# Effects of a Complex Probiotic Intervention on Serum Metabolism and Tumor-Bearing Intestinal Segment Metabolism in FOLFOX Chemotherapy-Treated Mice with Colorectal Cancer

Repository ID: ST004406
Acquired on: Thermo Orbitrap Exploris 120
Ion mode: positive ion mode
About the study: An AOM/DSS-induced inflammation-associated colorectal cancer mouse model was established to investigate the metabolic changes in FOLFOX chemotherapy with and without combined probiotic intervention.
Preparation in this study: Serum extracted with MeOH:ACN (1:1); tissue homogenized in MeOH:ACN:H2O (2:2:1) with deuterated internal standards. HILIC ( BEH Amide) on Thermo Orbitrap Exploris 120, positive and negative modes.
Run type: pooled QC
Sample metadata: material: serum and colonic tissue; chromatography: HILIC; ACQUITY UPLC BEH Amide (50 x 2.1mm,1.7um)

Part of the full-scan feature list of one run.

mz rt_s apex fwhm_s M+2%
950.964 202 4.0e6 7 -
715.458 202 3.8e6 4 -
920.465 202 3.7e6 6 -
226.988 202 4.4e7 9 -
644.933 202 2.4e7 5 -
562.930 202 2.1e7 5 3
496.958 202 1.6e7 5 -
509.948 202 1.2e7 3 -
414.955 202 1.1e7 5 -
578.961 202 1.0e7 5 -
550.950 202 1.0e7 4 -
685.935 202 8.3e6 3 -
603.931 202 7.4e6 3 -
832.900 202 7.2e6 3 -
738.917 202 5.9e6 3 -
521.928 202 5.9e6 3 -
104.994 202 5.3e6 3 -
779.918 202 5.1e6 3 -
820.920 202 5.1e6 3 -
660.965 202 4.9e6 7 -
697.916 202 4.7e6 3 -
656.914 202 4.6e6 3 -
622.951 202 4.6e6 5 -
861.921 202 4.5e6 3 -
914.903 202 3.6e6 3 -
480.927 203 1.8e7 5 -
332.952 203 1.4e7 5 -
298.025 203 8.2e6 3 -
668.895 203 6.5e6 4 -
750.897 203 6.4e6 3 -
586.891 203 5.6e6 4 -
602.923 203 4.4e6 4 -
615.913 203 3.9e6 3 -
574.911 203 3.8e6 3 -
128.953 204 7.3e7 5 -
398.924 204 1.7e7 5 -
250.949 204 1.4e7 6 -
134.019 204 7.3e6 3 -
438.916 204 5.3e6 5 -
520.920 204 5.1e6 5 -
504.888 204 4.8e6 5 -
154.059 204 3.9e7 3 -
176.041 204 3.8e7 3 -
136.048 204 1.8e7 3 -
316.921 204 1.3e7 7 -
258.044 204 6.7e6 3 -
340.047 204 6.4e6 3 -
132.077 205 6.5e7 3 -
422.885 205 4.9e6 6 -
168.946 206 5.2e6 6 -
356.913 206 5.2e6 6 -
274.910 206 1.3e7 5 1
234.918 206 1.1e7 6 -
446.846 206 3.8e6 5 -
162.112 207 2.7e8 3 1
184.094 207 7.8e6 3 -
340.882 207 7.6e6 5 2
380.875 207 4.6e6 5 -
146.092 211 1.2e7 3 1
144.102 211 5.5e6 4 -
229.155 216 1.5e7 4 -
148.043 217 3.1e7 4 4
241.095 217 8.1e6 3 -
217.130 217 3.8e6 3 29
110.108 218 1.2e7 3 -
318.191 220 8.5e6 3 2
267.134 221 8.2e6 3 -
146.118 221 3.1e7 3 -
169.058 222 5.4e6 5 -
175.119 222 4.9e6 7 -
147.076 223 4.0e7 7 1
130.050 223 1.6e7 7 -
304.176 224 1.3e7 2 -
160.133 224 1.4e8 3 -
296.066 224 2.4e7 5 -
258.110 225 9.6e8 3 1
537.195 225 2.6e8 3 4
280.092 225 1.4e8 5 1
794.298 225 5.4e7 2 -
515.213 225 3.1e7 2 -
553.169 225 1.8e7 3 9
104.107 225 1.3e7 2 -
221.019 225 4.4e6 5 -
362.084 226 1.4e7 3 4
523.179 226 1.2e7 3 5
762.272 226 7.9e6 3 -
184.073 226 4.7e6 3 -
284.107 226 3.6e6 3 -
226.084 226 5.9e7 3 1
505.169 226 1.7e7 3 3
248.066 227 1.6e7 3 -
264.040 227 4.9e6 3 7
248.113 229 5.4e6 3 -
170.093 229 4.7e6 20 -
290.160 231 3.1e7 2 -
176.103 231 7.5e6 9 1
198.085 231 4.5e6 8 -
262.129 233 6.8e6 3 -
175.119 233 5.2e6 19 -
175.071 233 5.1e6 3 -
276.144 233 4.6e6 2 -
148.061 233 4.5e6 5 -
154.074 233 3.8e6 5 -
334.186 235 5.2e6 3 -
242.079 237 5.0e7 2 -
264.061 237 4.9e6 2 -
306.155 238 5.6e6 3 -
241.130 241 9.0e6 3 1
261.145 241 4.8e6 3 -
130.050 246 8.6e6 4 -
147.077 249 2.0e7 7 1
276.119 249 1.5e7 3 2
130.050 249 7.7e6 4 -
258.110 249 5.5e6 7 -
170.093 254 4.6e6 45 -
203.150 285 8.8e6 15 -
156.077 286 2.7e7 61 -
133.097 288 7.2e6 5 -
116.071 288 4.7e6 5 -
175.119 295 5.9e7 26 -
189.160 297 8.8e6 11 -
147.113 298 1.0e7 8 -
246.181 299 6.9e6 4 -
147.113 302 9.3e6 7 -
